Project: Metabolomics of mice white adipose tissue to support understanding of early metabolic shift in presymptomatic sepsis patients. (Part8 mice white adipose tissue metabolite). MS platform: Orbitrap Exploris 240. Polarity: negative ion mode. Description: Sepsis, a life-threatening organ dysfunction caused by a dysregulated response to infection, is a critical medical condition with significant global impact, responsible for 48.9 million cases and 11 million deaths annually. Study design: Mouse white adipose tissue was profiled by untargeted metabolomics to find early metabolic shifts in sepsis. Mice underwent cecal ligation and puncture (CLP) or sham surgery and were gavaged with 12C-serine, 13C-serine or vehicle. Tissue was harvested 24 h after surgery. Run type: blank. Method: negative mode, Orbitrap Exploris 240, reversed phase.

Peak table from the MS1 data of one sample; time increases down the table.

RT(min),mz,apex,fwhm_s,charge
2.33,163.897,2.8e4,5,-
2.34,230.843,6.2e4,52,-
2.34,134.895,3.2e4,6,-
2.34,212.877,2.9e4,8,-
2.34,232.859,2.8e4,20,-
2.34,142.914,2.3e4,4,-
2.35,102.933,7.2e4,4,-
2.40,102.934,7.8e4,10,-
2.41,208.934,2.4e4,22,-
2.47,162.934,3.0e4,44,-
2.49,126.881,7.0e4,58,-
2.55,133.907,1.1e5,44,-
2.55,195.907,3.9e4,144,-
2.62,208.934,2.5e4,11,-
2.64,159.860,3.7e4,25,-
2.65,123.878,1.0e5,88,-
2.65,163.897,2.9e4,3,-
2.76,408.789,2.5e4,13,-
2.77,133.907,1.1e5,42,-
2.79,466.792,4.2e4,100,-
2.81,512.794,3.4e4,173,-
2.81,509.797,3.1e4,83,-
2.84,611.718,4.1e4,98,-
2.84,143.910,2.9e4,24,-
2.86,484.789,4.0e4,155,-
2.87,554.720,3.2e4,15,-
2.87,533.775,2.4e4,22,-
2.92,143.884,9.8e4,153,-
2.92,115.921,3.1e4,5,-
2.93,265.890,9.2e4,153,-
2.93,119.907,5.8e4,5,-
2.93,157.863,5.8e4,143,-
2.93,216.870,4.0e4,59,-
2.93,255.861,2.6e4,21,-
2.93,211.831,2.6e4,6,-
2.94,123.878,9.8e4,66,-
2.94,242.887,7.1e4,154,-
2.94,163.897,2.9e4,5,-
2.97,102.934,8.5e4,7,-
3.01,216.871,3.5e4,5,-
3.02,455.787,3.8e4,113,-
3.07,208.935,2.9e4,14,-
3.09,217.871,2.7e4,9,-
3.19,332.796,2.4e4,109,-
3.20,119.908,6.0e4,3,-
3.37,101.934,6.3e4,5,-
3.37,134.895,4.7e4,4,-
3.37,99.926,4.5e4,3,-
3.37,115.921,4.4e4,8,-
3.37,163.897,4.1e4,6,-
3.37,130.936,4.0e4,12,-
3.37,121.905,3.9e4,4,-
3.37,147.947,3.0e4,5,-
3.37,145.923,2.6e4,5,-
3.38,342.825,3.0e4,77,-
3.47,102.934,8.1e4,30,-
3.47,654.720,3.3e4,46,-
3.55,556.720,2.7e4,23,-
3.56,216.870,3.7e4,28,-
3.56,455.758,3.6e4,42,-
3.56,521.774,2.6e4,71,-
3.58,257.857,2.9e4,127,-
3.60,102.934,7.2e4,7,-
3.70,309.856,5.1e4,155,-
3.73,85.947,1.1e5,5,-
3.73,101.934,6.5e4,3,-
3.73,115.921,6.2e4,3,-
3.73,141.912,5.9e4,225,-
3.73,163.897,5.3e4,3,-
3.73,134.895,5.0e4,5,-
3.73,216.871,4.4e4,18,-
3.73,130.936,4.3e4,4,-
3.73,121.904,4.2e4,8,-
3.73,99.926,4.2e4,4,-
3.73,147.947,3.6e4,3,-
3.73,261.851,3.0e4,7,-
3.73,208.935,2.9e4,24,-
3.73,98.939,2.7e4,4,-
3.73,158.939,2.7e4,20,-
3.80,469.781,2.8e4,58,-
3.84,169.907,6.6e4,156,-
3.85,646.686,2.7e4,33,-
3.87,102.934,7.6e4,11,-
3.94,228.897,3.4e4,12,-
3.95,216.872,2.9e4,7,-
4.00,274.859,8.4e4,69,-
4.00,343.031,8.2e4,6,-
4.00,213.918,5.7e4,8,-
4.00,300.992,5.6e4,6,-
4.00,302.989,5.3e4,6,-
4.00,185.947,4.0e4,10,-
4.00,175.942,3.5e4,10,-
4.00,203.889,3.3e4,25,-
4.00,143.952,3.3e4,11,-
4.00,560.939,3.2e4,7,-
4.00,314.035,3.0e4,6,-
4.00,593.937,3.0e4,7,-
4.00,292.034,3.0e4,6,-
4.00,751.866,2.9e4,6,-
4.00,338.830,2.6e4,7,-
4.00,294.841,2.6e4,12,-
4.02,267.012,9.3e4,6,-
4.02,298.050,8.6e4,6,-
4.02,403.008,7.1e4,6,-
4.02,103.920,6.6e4,104,-
4.02,484.189,5.0e4,5,-
4.02,87.925,4.6e4,39,-
4.02,233.051,4.3e4,5,-
4.02,157.931,4.0e4,9,-
4.02,434.011,4.0e4,6,-
4.02,309.071,3.4e4,4,-
4.02,442.016,3.3e4,5,-
4.02,543.157,3.2e4,5,-
4.02,548.939,3.1e4,7,-
4.02,221.025,2.8e4,5,-
4.02,89.941,2.7e4,9,-
4.02,506.168,2.5e4,4,-
4.02,223.073,2.4e4,6,-
4.03,283.077,1.2e5,6,-
4.03,475.377,1.2e5,3,-
4.03,266.023,8.8e4,3,-
4.03,424.235,8.1e4,3,-
4.03,397.277,7.9e4,3,-
4.03,702.096,7.1e4,4,1
4.03,589.370,6.1e4,3,-
4.03,416.201,6.0e4,4,-
4.03,326.206,4.9e4,3,-
4.03,397.215,4.8e4,4,-
4.03,344.039,4.7e4,3,-
4.03,474.370,4.7e4,3,-
4.03,299.058,4.7e4,4,-
4.03,256.119,4.6e4,4,-
4.03,327.084,4.0e4,5,-
4.03,398.006,4.0e4,5,-
4.03,230.047,3.9e4,4,-
4.03,393.202,3.7e4,3,-
4.03,383.233,3.7e4,5,-
4.03,140.150,3.4e4,6,-
4.03,638.309,3.2e4,3,-
4.03,273.048,2.8e4,5,-
4.03,258.086,2.6e4,5,-
4.03,239.087,2.4e4,3,-
4.04,378.212,9.9e4,3,-
4.04,493.211,9.6e4,4,-
4.04,335.229,8.2e4,3,-
4.04,240.076,7.1e4,4,-
4.04,164.836,6.9e4,9,-
4.04,302.063,6.8e4,6,-
4.04,369.189,6.4e4,3,-
4.04,424.218,5.9e4,3,-
4.04,268.020,4.6e4,3,-
4.04,377.223,4.0e4,3,-
4.04,447.206,4.0e4,4,-
4.04,527.163,3.9e4,3,-
4.04,242.091,3.0e4,3,-
4.04,303.071,3.0e4,3,-
4.04,293.082,2.9e4,3,-
4.04,335.055,2.9e4,5,-
4.04,443.220,2.7e4,3,-
4.04,589.942,2.7e4,6,-
4.04,588.363,2.7e4,3,-
4.04,189.940,2.6e4,9,-
4.04,288.022,2.5e4,6,-
4.04,423.228,2.5e4,3,-
4.05,128.878,1.2e5,7,-
4.05,432.011,7.6e4,6,-
4.05,274.038,6.8e4,6,-
4.05,187.861,6.6e4,9,-
4.05,183.848,4.9e4,9,-
4.05,330.072,4.5e4,5,-
4.05,189.858,4.4e4,9,-
4.05,149.887,3.3e4,9,-
4.05,238.858,3.1e4,9,-
4.05,443.004,3.0e4,6,-
4.05,605.937,2.9e4,5,-
4.06,188.941,6.6e4,9,-
4.06,283.060,4.8e4,4,-
4.06,352.053,3.7e4,6,-
4.06,106.944,3.6e4,29,-
4.06,398.059,2.8e4,6,-
4.07,343.995,9.8e4,23,1
4.07,172.830,3.8e4,5,-
4.07,126.905,2.3e4,126,-
4.11,119.908,1.1e5,3,-
4.11,189.871,1.1e5,86,-
4.11,265.890,9.8e4,42,-
4.11,275.919,8.6e4,42,-
4.11,85.947,8.4e4,7,-
4.11,101.934,5.8e4,4,-
4.11,134.895,5.6e4,5,-
4.11,157.863,5.4e4,57,-
4.11,155.910,5.3e4,17,-
4.11,145.881,5.1e4,15,-
4.11,210.879,4.9e4,11,-
4.11,99.926,4.9e4,3,-
4.11,115.921,4.4e4,4,-
4.11,163.897,4.2e4,3,-
4.11,195.907,3.9e4,12,-
4.11,151.897,3.5e4,12,-
4.11,130.936,3.4e4,7,-
4.11,267.887,3.2e4,16,-
4.11,216.872,2.6e4,7,-
4.13,169.907,6.1e4,48,-
4.15,133.907,1.2e5,8,-
4.16,220.909,6.7e4,14,-
4.16,309.856,4.9e4,87,-
4.16,117.936,3.9e4,189,-
4.16,315.864,3.4e4,14,-
4.16,114.918,2.9e4,29,-
4.16,244.884,2.7e4,11,-
4.16,235.910,2.6e4,42,-
4.18,133.907,1.1e5,3,-
4.18,463.793,5.0e4,16,-
4.18,455.787,4.5e4,67,-
4.18,159.860,3.1e4,15,-
4.19,611.718,5.1e4,19,1
4.19,500.785,4.5e4,41,-
4.19,654.720,3.9e4,12,-
4.19,469.781,2.8e4,12,-
4.21,303.913,1.0e5,86,-
4.21,263.866,4.4e4,65,-
4.21,461.795,3.6e4,28,-
4.21,646.686,3.1e4,16,-
4.22,352.853,9.3e4,29,-
4.22,102.934,8.3e4,99,-
4.22,498.785,7.9e4,42,-
4.22,187.889,3.7e4,16,-
4.22,261.851,3.2e4,11,-
4.22,320.864,2.8e4,41,-
4.22,136.905,2.7e4,22,-
4.23,295.882,3.8e4,13,-
4.23,218.868,2.9e4,65,-
4.25,416.797,2.4e4,23,-
4.27,334.838,3.2e4,24,-
4.28,240.872,7.5e4,82,-
4.28,171.879,4.7e4,79,-
4.29,87.009,3.0e4,74,-
4.30,159.869,6.3e4,80,-
4.32,133.907,9.2e4,6,-
4.36,253.965,4.3e4,9,-
4.41,133.907,1.1e5,6,-
4.41,216.870,3.5e4,29,-
4.41,217.871,2.6e4,29,-
4.46,224.921,2.6e4,9,-
4.51,247.962,8.8e4,4,-
4.51,229.902,7.6e4,4,-
4.51,103.040,6.9e4,5,-
4.51,191.020,4.2e4,25,-
4.51,239.931,3.9e4,3,-
4.51,193.944,2.5e4,4,-
4.54,305.860,3.0e4,85,-
4.55,133.907,9.6e4,6,-
4.55,119.907,3.6e4,4,-
4.55,342.825,3.2e4,20,-
4.55,211.831,2.5e4,71,-
4.63,133.907,9.9e4,8,-
4.66,408.789,3.0e4,11,-
4.66,216.870,2.9e4,10,-
4.68,214.893,2.3e4,21,-
4.70,227.902,2.5e4,10,-
4.72,215.905,3.0e4,24,-
4.74,255.822,7.5e4,76,-
4.74,223.840,3.9e4,58,-
4.74,255.861,2.3e4,24,-
4.75,257.819,7.8e4,73,-
4.75,265.851,6.9e4,76,-
4.75,285.853,5.9e4,74,-
4.76,204.897,2.5e4,37,-
4.78,227.905,3.2e4,11,-
4.79,137.036,3.3e4,19,-
4.80,216.870,3.8e4,11,-
4.84,253.955,4.5e4,5,-
4.85,235.944,7.1e4,6,-
4.86,225.916,5.3e4,5,-
4.86,280.869,2.5e4,44,-
4.88,133.907,1.0e5,17,-
4.91,213.873,1.1e5,86,-
4.91,158.939,2.6e4,13,-
4.93,247.885,2.8e4,24,-
4.94,214.880,2.6e4,56,-
4.95,486.786,3.0e4,25,-
4.97,126.874,3.9e4,85,-
4.98,227.905,5.7e4,19,-
4.98,119.907,5.4e4,5,-
4.98,177.845,3.2e4,13,-
5.00,165.844,7.6e4,78,-
5.00,128.871,2.7e4,82,-
5.04,327.831,2.7e4,39,-
5.04,159.887,2.7e4,44,-
5.05,267.848,4.6e4,61,-
5.05,274.960,2.8e4,61,-
5.06,229.902,4.1e4,27,-
5.06,375.843,3.5e4,54,-
5.10,230.874,2.5e4,61,-
5.11,133.907,1.1e5,7,-
5.11,195.903,2.5e4,6,-
5.12,144.923,1.1e5,44,1
5.12,197.808,1.1e5,69,-
5.12,195.811,9.5e4,71,-
5.12,228.846,9.3e4,78,-
5.12,143.884,6.6e4,86,-
5.12,230.843,6.4e4,59,-
5.12,259.816,3.1e4,58,-
5.12,232.859,2.9e4,60,-
5.12,134.895,2.7e4,12,-
5.15,203.844,3.9e4,59,-
5.15,173.876,3.4e4,24,-
5.17,133.907,9.1e4,9,-
5.18,466.817,3.6e4,40,-
5.19,242.852,3.6e4,52,-
5.19,340.836,3.0e4,61,-
5.21,101.934,3.0e4,19,-
5.21,217.871,2.7e4,50,-
5.23,174.828,2.9e4,36,-
5.24,240.855,3.9e4,57,-
5.24,210.867,2.7e4,19,-
5.24,130.875,2.5e4,37,-
5.25,189.858,7.6e4,32,-
5.25,246.965,4.4e4,77,-
5.25,195.874,2.9e4,13,-
5.25,199.887,2.8e4,30,-
5.27,275.906,3.1e4,21,-
5.27,277.877,2.4e4,24,-
5.27,299.825,2.4e4,22,-
5.28,199.805,5.6e4,46,-
5.28,235.858,3.3e4,20,-
5.28,184.856,2.8e4,40,-
5.28,130.936,2.5e4,40,-
5.28,193.857,2.4e4,6,-
5.29,340.854,4.6e4,82,-
5.29,451.791,2.4e4,84,-
5.30,554.720,7.0e4,21,-
5.30,285.909,4.7e4,86,-
5.30,472.834,3.7e4,24,-
5.30,318.798,3.7e4,31,-
5.30,265.877,2.6e4,30,-
5.32,337.861,4.2e4,41,-
5.34,308.864,7.1e4,46,-
5.34,404.846,4.4e4,34,-
5.34,250.884,2.3e4,56,-
5.35,231.871,9.9e4,87,-
5.35,556.719,4.0e4,56,-
5.35,143.865,2.7e4,73,-
5.35,304.909,2.4e4,48,-
5.35,195.913,2.4e4,77,-
5.36,297.827,5.7e4,56,-
5.36,476.776,5.5e4,23,-
5.36,212.882,4.5e4,41,-
5.36,472.761,2.5e4,27,-
5.37,521.774,5.5e4,56,-
5.37,298.835,4.6e4,23,-
5.37,420.789,2.6e4,11,-
5.38,185.884,4.2e4,73,-
5.38,262.858,3.3e4,17,-
5.38,601.689,2.4e4,44,-
5.40,123.878,1.0e5,87,-
5.40,283.856,7.9e4,84,-
5.40,216.870,4.3e4,28,-
5.40,195.904,2.7e4,12,-
5.41,233.861,5.0e4,29,-
5.42,203.906,5.6e4,23,-
5.42,136.872,3.6e4,36,-
5.42,178.904,2.9e4,15,-
5.42,138.860,2.8e4,6,-
5.42,227.901,2.8e4,21,-
5.43,150.876,4.1e4,48,-
5.43,330.827,2.5e4,9,-
5.43,622.707,2.4e4,14,-
5.44,133.907,1.1e5,12,-
5.44,242.887,8.4e4,85,-
5.44,203.886,8.3e4,31,-
5.44,157.899,6.6e4,32,-
5.44,279.906,6.6e4,28,-
5.44,420.841,3.8e4,9,-
5.44,724.702,3.5e4,19,-
5.44,124.891,2.4e4,43,-
5.45,338.859,1.0e5,85,-
5.45,453.786,9.2e4,83,-
5.45,316.801,6.5e4,35,-
5.45,275.880,5.9e4,82,-
5.45,98.907,5.8e4,45,-
5.45,484.789,5.6e4,79,-
5.45,533.774,5.3e4,41,1
5.45,466.792,4.6e4,85,-
5.45,252.830,3.4e4,29,-
5.45,599.717,3.0e4,81,-
5.45,534.805,2.8e4,23,-
5.45,478.777,2.5e4,23,-
5.45,324.835,2.5e4,22,-
5.45,191.932,2.5e4,7,-
5.45,238.937,2.5e4,22,-
5.45,523.775,2.3e4,56,-
5.47,494.790,1.1e5,84,1
5.47,328.828,8.1e4,31,-
5.47,335.862,6.1e4,23,-
5.47,349.837,3.9e4,16,-
5.47,325.833,3.5e4,21,-
5.47,657.717,3.5e4,5,-
5.47,219.951,3.3e4,18,-
5.47,292.869,3.2e4,7,-
